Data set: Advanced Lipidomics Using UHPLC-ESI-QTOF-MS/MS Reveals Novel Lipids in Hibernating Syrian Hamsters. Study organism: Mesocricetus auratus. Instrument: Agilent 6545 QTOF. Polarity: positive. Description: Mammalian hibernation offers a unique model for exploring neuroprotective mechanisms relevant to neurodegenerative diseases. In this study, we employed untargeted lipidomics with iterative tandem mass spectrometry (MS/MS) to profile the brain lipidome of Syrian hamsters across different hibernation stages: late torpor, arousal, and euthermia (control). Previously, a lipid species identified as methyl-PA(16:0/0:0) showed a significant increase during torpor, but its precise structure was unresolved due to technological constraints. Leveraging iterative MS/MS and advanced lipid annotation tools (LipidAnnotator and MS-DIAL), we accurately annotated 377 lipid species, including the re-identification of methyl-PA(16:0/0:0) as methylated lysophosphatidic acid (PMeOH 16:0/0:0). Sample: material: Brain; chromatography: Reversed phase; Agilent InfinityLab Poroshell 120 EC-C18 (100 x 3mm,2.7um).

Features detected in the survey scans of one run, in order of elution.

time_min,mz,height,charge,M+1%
6.41,955.490,3.8e2,2,99
6.42,760.548,6.9e2,-,-
6.42,805.612,4.5e2,-,-
6.43,164.924,5.5e2,-,-
6.43,423.337,3.9e2,-,-
6.44,743.569,4.2e2,-,-
6.44,395.305,3.9e2,-,-
6.44,112.112,3.9e2,-,-
6.45,721.585,1.6e3,1,44
6.45,100.076,4.1e2,-,-
6.46,784.512,4.4e2,-,-
6.46,196.181,4.3e2,-,-
6.47,760.200,6.5e2,-,-
6.47,494.566,1.2e3,-,-
6.48,153.139,1.2e3,-,-
6.48,575.502,5.4e2,-,-
6.48,167.154,4.4e2,-,-
6.48,633.508,4.5e2,-,-
6.48,188.968,4.2e2,-,-
6.48,670.579,4.1e2,-,-
6.48,164.927,3.8e2,-,-
6.49,753.526,1.7e3,1,26
6.49,140.126,4.4e2,-,-
6.50,453.398,5.0e2,-,-
6.50,340.393,3.8e2,-,-
6.51,757.477,5.0e2,-,-
6.51,513.420,4.2e2,-,-
6.52,842.590,6.7e2,1,65
6.52,403.361,5.0e2,-,-
6.52,966.983,4.9e2,-,-
6.52,689.557,4.3e2,-,-
6.53,735.496,4.0e2,-,-
6.53,827.663,3.9e2,-,-
6.53,657.235,9.2e2,-,-
6.53,443.305,3.9e2,-,-
6.53,131.163,3.9e2,-,-
6.53,977.473,3.8e2,-,-
6.54,665.546,4.9e2,-,-
6.54,294.206,4.5e2,-,-
6.54,966.481,4.1e2,-,-
6.54,732.546,4.0e2,-,-
6.54,649.502,3.7e2,-,-
6.55,955.992,5.7e2,-,-
6.55,763.597,4.7e2,-,-
6.55,1209.781,4.5e2,-,-
6.55,977.974,4.2e2,-,-
6.56,790.591,4.4e2,-,-
6.56,469.393,4.4e2,-,-
6.56,399.316,4.8e2,-,-
6.57,151.096,5.3e2,-,-
6.57,955.491,5.3e2,-,-
6.58,550.491,6.4e2,-,-
6.58,705.443,4.8e2,-,-
6.59,683.462,7.8e2,1,51
6.59,661.480,4.1e2,-,-
6.60,739.525,9.4e2,1,59
6.60,198.993,4.1e2,-,-
6.60,230.956,4.0e2,-,-
6.60,549.487,1.7e3,-,-
6.60,680.513,4.3e2,-,-
6.61,777.584,6.0e2,-,-
6.62,443.305,4.9e2,-,-
6.62,167.154,4.6e2,-,-
6.63,792.575,6.4e2,1,58
6.63,506.392,4.8e2,-,-
6.64,659.519,5.4e2,-,-
6.64,695.593,4.9e2,-,-
6.65,710.592,1.8e3,1,57
6.65,685.572,6.9e2,-,-
6.65,934.526,5.8e2,-,-
6.65,395.305,4.5e2,-,-
6.65,809.563,1.0e3,-,-
6.65,790.592,4.9e2,-,-
6.65,854.528,4.3e2,-,-
6.66,824.660,4.6e2,-,-
6.67,752.595,5.1e2,-,-
6.68,444.401,8.3e2,-,-
6.69,236.127,4.9e2,-,-
6.69,645.551,3.9e2,-,-
6.70,443.399,1.4e3,-,-
6.70,188.968,4.5e2,-,-
6.70,182.165,4.4e2,-,-
6.70,116.143,3.8e2,-,-
6.70,213.009,5.4e2,-,-
6.70,148.954,5.2e2,-,-
6.70,744.552,4.0e2,-,-
6.70,445.382,3.9e2,-,-
6.71,802.595,1.5e3,1,51
6.71,571.462,3.9e2,-,-
6.71,104.992,5.2e2,-,-
6.72,367.335,4.9e2,-,-
6.72,443.345,4.3e2,-,-
6.72,171.156,4.1e2,-,-
6.72,826.594,4.0e2,-,-
6.72,644.546,5.0e2,-,-
6.72,178.123,4.2e2,-,-
6.73,711.496,7.7e2,1,49
6.73,333.335,4.7e2,-,-
6.73,112.095,4.4e2,-,-
6.73,599.502,5.9e2,-,-
6.73,151.096,4.8e2,-,-
6.74,686.573,4.8e2,-,-
6.74,668.565,4.6e2,-,-
6.75,755.460,4.3e2,-,-
6.75,391.350,5.1e2,-,-
6.75,100.076,3.9e2,-,-
6.76,733.478,7.6e2,-,-
6.76,165.054,4.6e2,-,-
6.76,403.234,4.3e2,-,-
6.78,734.482,4.3e2,-,-
6.78,294.206,4.2e2,-,-
6.80,395.305,4.0e2,-,-
6.81,112.112,3.9e2,-,-
6.81,833.515,4.8e2,-,-
6.81,453.397,4.7e2,-,-
6.82,653.582,5.5e2,-,-
6.83,766.537,6.0e2,1,64
6.83,688.519,4.0e2,-,-
6.83,551.502,1.2e3,1,32
6.83,669.576,8.0e2,-,-
6.83,718.538,5.0e2,-,-
6.83,834.521,3.7e2,-,-
6.84,733.548,9.2e2,1,45
6.84,692.522,6.2e2,-,-
6.85,776.579,6.1e2,-,-
6.85,633.506,5.2e2,-,-
6.85,340.393,4.6e2,-,-
6.85,327.201,4.1e2,-,-
6.85,824.578,4.4e2,-,-
6.85,164.926,4.2e2,-,-
6.87,564.358,3.8e2,-,-
6.87,670.577,4.7e2,-,-
6.87,148.954,4.2e2,-,-
6.88,377.329,4.5e2,-,-
6.89,575.503,8.5e2,-,-
6.90,188.968,4.7e2,-,-
6.91,709.478,4.2e2,-,-
6.91,576.506,4.0e2,-,-
6.91,663.453,4.8e2,-,-
6.92,704.522,1.7e3,-,-
6.92,745.549,1.3e3,-,-
6.93,391.350,4.2e2,-,-
6.93,425.367,3.8e2,-,-
6.94,705.526,8.7e2,-,-
6.95,276.144,7.1e2,-,-
6.95,198.993,5.3e2,-,-
6.95,571.461,3.9e2,-,-
6.95,453.398,3.8e2,-,-
6.95,746.554,7.6e2,-,-
6.95,659.518,3.7e2,-,-
6.96,327.201,3.9e2,-,-
6.96,104.992,4.3e2,-,-
6.96,178.124,4.2e2,-,-
6.97,783.560,5.1e2,-,-
6.97,860.534,4.7e2,-,-
6.97,447.345,4.2e2,-,-
6.99,695.592,4.4e2,-,-
6.99,403.233,4.2e2,-,-
6.99,742.538,3.9e2,-,-
7.00,859.530,1.2e3,-,-
7.00,151.096,4.5e2,-,-
7.00,165.055,4.1e2,-,-
7.00,782.532,8.0e2,-,-
7.00,881.513,5.9e2,-,-
7.01,651.535,5.4e2,1,64
7.02,399.317,4.3e2,-,-
7.03,300.201,7.0e2,-,-
7.03,164.927,4.1e2,-,-
7.04,223.116,1.2e3,-,-
7.04,744.553,6.2e2,-,-
7.04,772.549,6.1e2,1,63
7.04,214.254,4.0e2,-,-
7.04,377.328,3.8e2,-,-
7.05,360.363,4.5e2,-,-
7.05,435.264,3.9e2,-,-
7.06,340.393,5.4e2,-,-
7.06,294.206,4.1e2,-,-
7.06,112.095,4.6e2,-,-
7.07,213.009,5.4e2,-,-
7.07,327.201,3.7e2,-,-
7.08,804.609,7.5e2,1,55
7.08,803.599,3.8e2,-,-
7.08,287.207,4.2e2,-,-
7.09,230.957,4.1e2,-,-
7.10,454.346,6.8e2,-,-
7.11,730.619,1.4e3,1,55
7.11,752.601,6.6e2,-,-
7.11,854.541,4.6e2,-,-
7.11,810.574,4.1e2,-,-
7.11,668.565,7.4e2,-,-
7.11,104.993,4.4e2,-,-
7.12,802.595,7.6e2,-,-
7.12,628.499,4.8e2,-,-
7.12,532.470,4.7e2,-,-
7.12,167.154,4.6e2,-,-
7.13,667.561,1.5e3,-,-
7.13,551.504,8.0e2,1,44
7.13,806.533,5.5e2,-,-
7.13,492.477,4.7e2,-,-
7.13,388.317,4.1e2,-,-
